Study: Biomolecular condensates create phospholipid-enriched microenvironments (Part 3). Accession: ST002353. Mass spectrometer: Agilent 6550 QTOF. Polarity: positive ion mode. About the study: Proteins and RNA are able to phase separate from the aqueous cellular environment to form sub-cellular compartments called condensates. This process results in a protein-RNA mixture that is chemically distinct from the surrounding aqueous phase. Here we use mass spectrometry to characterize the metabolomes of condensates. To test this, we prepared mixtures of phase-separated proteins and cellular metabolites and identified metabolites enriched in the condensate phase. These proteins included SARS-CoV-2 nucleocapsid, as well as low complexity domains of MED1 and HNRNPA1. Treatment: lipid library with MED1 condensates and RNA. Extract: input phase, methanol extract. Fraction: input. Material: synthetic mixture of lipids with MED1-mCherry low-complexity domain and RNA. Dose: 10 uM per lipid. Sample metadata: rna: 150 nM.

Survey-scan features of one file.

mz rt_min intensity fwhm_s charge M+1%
318.301 9.23 2.7e4 11 - -
369.311 9.23 1.6e4 39 - -
371.289 9.23 1.6e4 69 - -
341.278 9.23 1.5e4 71 - -
60.062 9.23 1.4e4 59 - -
239.162 9.23 1.4e4 10 - -
922.010 9.23 1.1e4 76 - -
257.181 9.23 9.3e3 63 - -
372.996 9.23 9.2e3 14 - -
319.301 9.23 8.8e3 11 - -
327.213 9.23 8.3e3 7 - -
150.076 9.23 8.0e3 27 - -
296.207 9.23 7.1e3 36 - -
344.227 9.23 6.6e3 14 - -
214.122 9.23 6.0e3 43 - -
716.494 9.23 5.3e3 15 - -
207.173 9.23 5.2e3 8 - -
201.149 9.23 4.7e3 28 - -
272.226 9.23 4.6e3 16 - -
192.104 9.23 4.1e3 8 - -
242.219 9.23 3.9e3 7 - -
833.655 9.23 3.8e3 6 - -
473.265 9.25 4.4e4 101 1 31
547.519 9.25 3.3e4 13 1 37
341.282 9.25 1.5e4 19 - -
719.010 9.25 1.3e4 14 - -
345.237 9.25 8.2e3 44 - -
399.355 9.25 6.6e3 9 - -
331.223 9.25 5.9e3 12 - -
262.252 9.25 5.4e3 24 - -
242.177 9.25 5.3e3 7 - -
201.113 9.25 5.1e3 28 - -
480.513 9.25 4.4e3 6 - -
723.003 9.25 4.2e3 8 - -
179.143 9.25 4.1e3 7 - -
175.152 9.25 3.7e3 5 - -
395.312 9.25 3.7e3 7 - -
545.504 9.26 4.6e4 13 1 42
188.128 9.26 3.0e4 10 - -
159.076 9.26 2.5e4 17 - -
413.337 9.26 1.1e4 58 - -
411.360 9.26 9.3e3 42 - -
441.369 9.26 7.9e3 45 - -
263.125 9.26 6.8e3 40 - -
214.145 9.26 6.0e3 16 - -
203.147 9.26 6.0e3 30 - -
261.166 9.26 5.4e3 9 - -
452.483 9.26 5.3e3 4 - -
230.143 9.26 5.1e3 28 - -
337.062 9.26 4.7e3 7 - -
399.284 9.26 4.6e3 11 - -
415.240 9.26 4.5e3 8 - -
100.075 9.26 4.5e3 28 - -
194.154 9.26 4.3e3 6 - -
339.339 9.26 4.3e3 4 - -
317.285 9.26 4.3e3 11 - -
533.503 9.28 2.8e4 12 1 38
371.255 9.28 2.1e4 73 - -
262.180 9.28 1.8e4 18 1 27
343.225 9.28 1.8e4 61 - -
343.258 9.28 1.7e4 62 - -
355.296 9.28 1.7e4 61 - -
299.230 9.28 1.7e4 92 - -
721.507 9.28 1.5e4 72 1 59
329.243 9.28 1.5e4 68 - -
367.227 9.28 1.3e4 65 - -
215.128 9.28 1.0e4 63 - -
401.300 9.28 9.6e3 44 - -
373.268 9.28 9.0e3 47 - -
381.240 9.28 7.9e3 43 - -
410.472 9.28 7.6e3 8 - -
363.322 9.28 7.0e3 41 - -
194.116 9.28 6.9e3 4 - -
455.384 9.28 6.8e3 40 - -
372.250 9.28 6.6e3 46 - -
332.110 9.28 6.6e3 8 - -
262.106 9.28 6.1e3 13 - -
413.370 9.28 5.8e3 41 - -
469.400 9.28 5.7e3 30 - -
242.069 9.28 5.2e3 4 - -
457.362 9.28 5.0e3 37 - -
387.320 9.28 4.8e3 27 - -
468.967 9.28 4.7e3 10 - -
304.290 9.28 4.5e3 7 - -
471.379 9.28 4.2e3 17 - -
429.366 9.28 4.1e3 9 - -
376.212 9.28 3.6e3 5 - -
283.203 9.29 3.5e4 68 1 21
174.149 9.29 2.8e4 15 - -
411.286 9.29 1.8e4 94 - -
385.306 9.29 1.4e4 71 - -
146.081 9.29 1.3e4 11 - -
427.354 9.29 1.0e4 51 - -
427.282 9.29 9.7e3 51 - -
543.489 9.29 9.6e3 9 - -
106.049 9.29 9.2e3 5 - -
359.253 9.29 8.5e3 45 - -
415.317 9.29 7.8e3 45 - -
439.389 9.29 6.3e3 15 - -
443.348 9.29 6.0e3 39 - -
